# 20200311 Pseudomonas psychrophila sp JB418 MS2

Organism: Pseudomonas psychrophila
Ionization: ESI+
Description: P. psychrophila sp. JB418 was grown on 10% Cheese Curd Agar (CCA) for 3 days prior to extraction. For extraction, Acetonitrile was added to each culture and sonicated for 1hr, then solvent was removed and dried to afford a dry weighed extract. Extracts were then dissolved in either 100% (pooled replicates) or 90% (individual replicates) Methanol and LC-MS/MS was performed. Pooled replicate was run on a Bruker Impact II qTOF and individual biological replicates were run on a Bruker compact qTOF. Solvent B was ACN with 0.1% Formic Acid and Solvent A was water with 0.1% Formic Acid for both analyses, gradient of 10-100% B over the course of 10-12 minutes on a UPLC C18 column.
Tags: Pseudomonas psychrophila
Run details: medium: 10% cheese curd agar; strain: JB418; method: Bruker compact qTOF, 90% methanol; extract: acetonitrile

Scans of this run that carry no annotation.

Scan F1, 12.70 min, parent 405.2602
<peak_mz>171.0553 181.0903 192.1059 278.1097 293.1344 293.2188 294.1353 331.2127 403.2523 403.2811 405.2621</peak_mz>
<intensity>3 3 3 2 10 2 3 2 2 3 100</intensity>

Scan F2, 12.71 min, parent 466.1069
<peak_mz>160.9619 165.9950 172.1161 173.1172 176.9734 202.9893 205.0049 207.0060 214.9990 218.9899 219.0227 225.9967 228.0240 229.0475 231.0101 233.0367 247.0701 251.0086 261.0902 264.0388 313.1172 329.1696 348.1217 356.1738 432.1272 434.1387 463.2940 464.3081</peak_mz>
<intensity>13 13 100 18 17 13 38 21 30 15 59 13 17 33 15 15 16 25 16 18 31 14 14 13 18 20 17 20</intensity>

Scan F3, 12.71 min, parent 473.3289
<peak_mz>172.1168 173.1228 174.1157 286.0299 288.0286 471.1066 471.3273</peak_mz>
<intensity>100 13 6 2 3 4 2</intensity>

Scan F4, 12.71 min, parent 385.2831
<peak_mz>146.9531 172.1150 173.1145 174.0922 178.9331 178.9528 179.9468 180.0788 180.9320 182.9380 197.9426 198.9516 201.9391 205.0023 211.9395 215.9556 217.9698 218.0103 230.0217 233.0330 247.0508 249.0374 294.0895 324.3296 327.2579 338.2890 370.2604</peak_mz>
<intensity>21 84 18 26 59 17 40 35 100 32 19 33 40 15 88 51 19 27 16 15 25 22 37 29 24 27 23</intensity>

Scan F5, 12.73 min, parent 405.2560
<peak_mz>155.0651 166.0842 168.0672 196.1162 205.0773 210.1268 226.0630 233.1129 246.9124 292.1269 292.1599 293.1320 294.1418 327.1662 328.1900 403.2332 403.2571 405.2602</peak_mz>
<intensity>2 2 3 4 3 2 3 2 2 2 2 5 4 2 2 2 3 100</intensity>

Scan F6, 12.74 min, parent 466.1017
<peak_mz>144.9526 159.0195 164.9497 169.0184 172.1199 176.9763 185.9855 186.9935 192.0040 203.9990 205.0052 207.0087 215.0003 215.0159 216.0150 216.9981 218.0144 219.0227 220.0277 221.0173 228.0024 229.0428 231.0411 232.0406 256.0370 451.3634 464.3140 464.3366</peak_mz>
<intensity>36 20 20 23 50 25 18 22 25 25 100 23 25 34 17 22 17 57 19 18 18 18 17 26 21 38 34 27</intensity>

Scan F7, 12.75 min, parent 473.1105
<peak_mz>172.1166 173.1200 174.1154 286.0300 288.0345 471.1036 471.3213 471.3624</peak_mz>
<intensity>42 6 4 5 2 100 2 4</intensity>

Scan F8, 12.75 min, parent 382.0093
<peak_mz>144.9508 146.9485 171.9632 172.0392 172.1153 176.9674 178.9407 179.1815 180.9318 196.9510 197.9505 203.1525 205.9225 209.0731 210.9582 220.0161 229.0362 233.1827 254.0468 257.0360 262.0051 272.0867 289.0072</peak_mz>
<intensity>17 18 16 15 22 18 100 14 65 16 24 17 15 14 18 14 14 14 15 14 16 23 16</intensity>

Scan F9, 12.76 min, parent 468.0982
<peak_mz>172.1167 173.1214 205.0071 206.0108 207.0042 215.0036 216.9992 218.0040 219.0209 221.0171 228.0392 229.0394 230.0442 231.0277 231.0490 263.0269 286.0385 295.0667 466.1119</peak_mz>
<intensity>100 6 11 2 5 4 3 2 11 3 2 3 2 3 2 2 4 3 7</intensity>

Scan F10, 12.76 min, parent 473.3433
<peak_mz>172.1169 173.1210 174.1108 286.0368 288.0271 471.1158 471.3829 473.3439</peak_mz>
<intensity>88 13 5 2 2 3 3 100</intensity>

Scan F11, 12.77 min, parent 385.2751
<peak_mz>145.9493 148.9372 164.9694 171.0128 172.1173 173.1231 178.9361 182.9298 189.0132 201.9409 211.2097 215.9776 231.0334 277.0861 282.0411 311.0631 315.0851 318.2747 353.0360 383.0119 383.0445 383.2304 383.2766 383.3247</peak_mz>
<intensity>7 7 8 9 100 11 7 7 7 37 8 7 7 7 7 9 8 8 7 28 12 7 29 20</intensity>

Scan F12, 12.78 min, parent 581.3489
<peak_mz>155.0714 551.1333 579.3432</peak_mz>
<intensity>99 68 100</intensity>

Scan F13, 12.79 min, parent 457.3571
<peak_mz>167.1044 189.0208 247.2090 313.1689 455.3224 455.7879</peak_mz>
<intensity>63 60 64 80 100 67</intensity>

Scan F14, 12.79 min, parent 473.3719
<peak_mz>172.1171 173.1211 174.1151 288.0293 471.1031 471.3455</peak_mz>
<intensity>100 13 6 3 5 3</intensity>

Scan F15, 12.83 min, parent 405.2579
<peak_mz>145.0059 171.0614 173.0781 176.0538 176.1297 177.1522 180.0754 181.0949 187.0716 194.1200 195.1067 196.1064 199.0914 200.0097 213.0422 245.9716 273.1760 285.3254 292.1263 293.1422 293.2235 322.1452 334.1574 359.2157 389.2097 403.2453 403.3002 405.2614</peak_mz>
<intensity>2 2 2 1 1 1 1 3 1 1 1 1 1 1 1 1 2 1 2 9 2 1 1 1 1 1 2 100</intensity>

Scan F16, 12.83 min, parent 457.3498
<peak_mz>234.1791 313.1589 316.1270 332.1266 354.2988 356.1156 384.2547 441.8905 455.3322 455.4092 457.3477</peak_mz>
<intensity>2 2 1 2 2 2 2 1 4 2 100</intensity>

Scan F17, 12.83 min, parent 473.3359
<peak_mz>172.1170 173.1196 174.1177 286.0268 471.1015 471.1375 471.3687</peak_mz>
<intensity>100 11 6 3 3 2 3</intensity>

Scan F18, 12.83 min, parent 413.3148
<peak_mz>268.9818 295.0544 297.2054 302.3038 411.2148 411.3004</peak_mz>
<intensity>63 77 83 60 83 100</intensity>

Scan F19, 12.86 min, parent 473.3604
<peak_mz>172.1167 173.1192 174.1143 288.0380 471.1093 471.3567</peak_mz>
<intensity>100 13 9 2 4 6</intensity>

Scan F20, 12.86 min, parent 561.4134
<peak_mz>441.7993 559.1459 559.4347</peak_mz>
<intensity>21 22 100</intensity>

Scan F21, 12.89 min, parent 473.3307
<peak_mz>172.1174 173.1194 174.1169 286.0378 288.0341 471.1049 471.3639</peak_mz>
<intensity>100 25 4 3 3 5 4</intensity>

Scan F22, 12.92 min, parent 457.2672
<peak_mz>313.1663 315.1267 331.1101 413.2036 439.9427 455.3187</peak_mz>
<intensity>100 89 67 48 51 90</intensity>

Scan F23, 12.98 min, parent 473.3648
<peak_mz>172.1169 173.1190 174.1106 174.1267 286.0322 288.0349 471.1018 471.3484</peak_mz>
<intensity>100 16 2 2 3 3 4 3</intensity>

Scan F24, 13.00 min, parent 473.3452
<peak_mz>172.1174 173.1206 174.1118 268.0397 286.0387 471.1245 471.3489 473.3433</peak_mz>
<intensity>58 9 3 1 1 2 3 100</intensity>

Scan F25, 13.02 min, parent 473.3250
<peak_mz>172.1162 173.1211 174.1131 286.0289 471.1106 471.3550</peak_mz>
<intensity>100 12 6 2 5 3</intensity>

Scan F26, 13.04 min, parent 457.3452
<peak_mz>217.0882 228.2435 371.0920 386.3078 455.2228 455.3425 457.3481</peak_mz>
<intensity>1 1 1 1 1 3 100</intensity>

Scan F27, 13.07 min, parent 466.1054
<peak_mz>145.0031 153.9937 154.9971 172.1172 173.1214 186.9980 189.1631 204.0015 204.0843 205.0093 207.0100 215.0022 216.9980 218.0051 219.0243 221.0153 229.0187 231.0286 232.0250 233.0372 242.0345 261.0700 263.0306 281.0404 313.1198 435.1254 464.3100 466.1115</peak_mz>
<intensity>10 9 9 100 12 14 9 9 9 64 13 20 10 10 33 18 19 12 15 9 9 9 15 10 9 9 28 25</intensity>

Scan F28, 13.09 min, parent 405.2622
<peak_mz>168.8702 169.0890 171.0683 178.0892 179.0805 180.0806 181.0916 183.1328 193.0742 196.1229 197.0332 200.1023 201.0119 211.1779 246.1237 293.1515 295.2741 315.1739 317.2498 331.2069 357.6982 360.2890 361.2245 389.1947 405.2632</peak_mz>
<intensity>2 1 3 2 2 2 2 2 2 5 2 2 2 2 2 2 1 2 4 3 2 2 1 2 100</intensity>

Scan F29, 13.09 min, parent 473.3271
<peak_mz>167.1136 172.1169 173.1189 174.1116 174.1369 232.1142 271.0606 286.0588 288.0389 317.1297 440.1837 471.0957 471.3518</peak_mz>
<intensity>2 100 26 6 3 2 2 2 3 2 2 5 6</intensity>

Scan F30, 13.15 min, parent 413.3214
<peak_mz>172.1230 175.0107 189.0046 192.9963 202.9836 304.2179 327.2070 411.2610 411.3387 413.3214</peak_mz>
<intensity>3 2 2 2 3 2 2 3 4 100</intensity>

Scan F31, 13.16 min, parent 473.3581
<peak_mz>172.1172 173.1207 174.1135 268.0223 270.0276 286.0393 288.0284 300.0576 302.0491 471.1046 471.3396 471.3762</peak_mz>
<intensity>64 9 3 3 2 4 2 3 3 100 7 8</intensity>

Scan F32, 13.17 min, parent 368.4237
<peak_mz>170.0258 324.3292 325.3265 368.4219</peak_mz>
<intensity>4 21 9 100</intensity>

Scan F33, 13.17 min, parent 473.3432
<peak_mz>172.1157 173.1196 174.1146 268.0239 286.0304 286.0539 288.0267 471.0953 471.3415 471.3812 473.3438</peak_mz>
<intensity>40 4 3 1 1 1 1 2 2 2 100</intensity>

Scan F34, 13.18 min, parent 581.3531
<peak_mz>155.0670 199.0949 200.1057 231.1153 292.2310 305.1489 331.1634 377.1898 464.1084 579.3761 579.4887 579.5237</peak_mz>
<intensity>100 69 62 49 45 46 46 43 40 51 63 44</intensity>

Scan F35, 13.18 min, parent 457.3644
<peak_mz>167.1116 181.0900 182.0764 189.0116 197.1284 200.1988 213.1734 219.1766 227.2512 230.2372 256.2538 284.2870 285.3061 291.1905 302.2434 323.1220 329.0983 330.1514 331.1129 343.3214 351.2148 355.1986 400.1001 411.2425 411.2943 413.2203 455.2179 455.3352</peak_mz>
<intensity>58 68 43 40 52 100 50 70 50 40 54 52 46 49 55 49 53 42 76 43 47 48 66 47 43 43 42 65</intensity>

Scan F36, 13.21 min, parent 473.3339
<peak_mz>172.1167 173.1203 174.1127 286.0346 471.1138 471.3220 471.3650</peak_mz>
<intensity>100 15 3 4 3 3 8</intensity>

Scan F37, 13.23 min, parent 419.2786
<peak_mz>284.2876 293.1302 294.1350 304.2165 305.1777 329.1173 347.2360 349.1731 352.2431 379.3512 417.2823 419.2733</peak_mz>
<intensity>8 5 6 5 4 5 4 5 6 5 64 100</intensity>

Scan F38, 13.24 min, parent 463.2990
<peak_mz>144.9494 157.0046 169.0059 171.0195 172.1155 173.1195 202.9870 204.1111 205.0057 215.0061 219.0222 220.0287 229.0329 233.0061 233.0392 247.0542 251.0035 260.0138 263.0285 281.0399 312.0672 313.1112 317.0762 337.1631 356.1845 433.1390 461.3023 463.3009</peak_mz>
<intensity>5 4 4 3 30 4 5 4 23 9 27 4 13 5 6 6 4 5 7 7 3 6 5 4 4 4 36 100</intensity>

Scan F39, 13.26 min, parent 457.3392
<peak_mz>155.0769 176.1709 183.0925 187.0339 232.1760 233.0033 292.1575 299.0839 302.2213 304.1381 313.1704 413.2362 439.4232 455.2664 455.3239 455.3563 457.3457</peak_mz>
<intensity>1 1 2 1 2 1 1 1 1 2 3 1 1 3 2 2 100</intensity>

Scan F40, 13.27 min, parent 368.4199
<peak_mz>155.1231 172.1312 196.9672 204.1819 324.3257 324.3739 353.2094 366.4049 368.4231</peak_mz>
<intensity>4 5 3 4 18 7 3 3 100</intensity>

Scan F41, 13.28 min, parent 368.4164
<peak_mz>212.1342 324.3298 366.3116</peak_mz>
<intensity>21 100 16</intensity>

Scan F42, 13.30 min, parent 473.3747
<peak_mz>172.1159 173.1191 174.1119 286.0277 288.0302 471.1086 471.3275 471.3712 471.4227</peak_mz>
<intensity>100 18 4 2 2 3 3 5 2</intensity>

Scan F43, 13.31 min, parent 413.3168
<peak_mz>229.0365 295.0650 385.2227 411.3102 413.3226</peak_mz>
<intensity>2 3 3 2 100</intensity>

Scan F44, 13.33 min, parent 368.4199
<peak_mz>324.3179 324.3430 368.4243</peak_mz>
<intensity>21 14 100</intensity>

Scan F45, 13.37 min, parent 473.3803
<peak_mz>172.1157 173.1202 174.1151 196.0944 286.0325 471.1084 471.3300 471.3729</peak_mz>
<intensity>100 19 8 3 3 4 2 8</intensity>

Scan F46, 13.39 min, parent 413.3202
<peak_mz>413.2108 413.3203</peak_mz>
<intensity>3 100</intensity>

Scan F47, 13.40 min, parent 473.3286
<peak_mz>172.1158 173.1199 174.1126 288.0269 471.1059 471.3536 471.3978</peak_mz>
<intensity>100 11 7 3 4 3 3</intensity>

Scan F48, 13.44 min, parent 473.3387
<peak_mz>144.9742 172.1161 172.1781 173.1195 174.1218 204.0880 270.0179 286.0434 302.0577 471.1076 471.3587 471.4114 473.3429</peak_mz>
<intensity>1 31 1 10 1 1 1 2 1 1 3 1 100</intensity>

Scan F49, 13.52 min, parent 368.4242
<peak_mz>212.1384 232.0856 283.2605 324.3218 324.3695 325.3354 368.4227</peak_mz>
<intensity>3 3 2 15 4 4 100</intensity>

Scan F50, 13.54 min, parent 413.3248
<peak_mz>153.0724 185.1707 202.0283 206.9847 218.0738 279.1667 282.1285 283.2863 287.0316 287.0970 298.2426 301.1821 311.2900 319.1103 322.3081 337.2630 359.1508 373.2162 388.3192 397.2262 411.3019 411.4137 413.3233</peak_mz>
<intensity>2 3 2 2 3 3 3 3 3 4 3 3 2 3 3 3 3 3 3 3 7 3 100</intensity>

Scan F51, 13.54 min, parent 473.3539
<peak_mz>172.1174 173.1187 174.1110 174.1309 286.0248 288.0331 471.1187 471.3197 471.3625 471.4159</peak_mz>
<intensity>100 15 4 4 2 3 4 3 5 4</intensity>
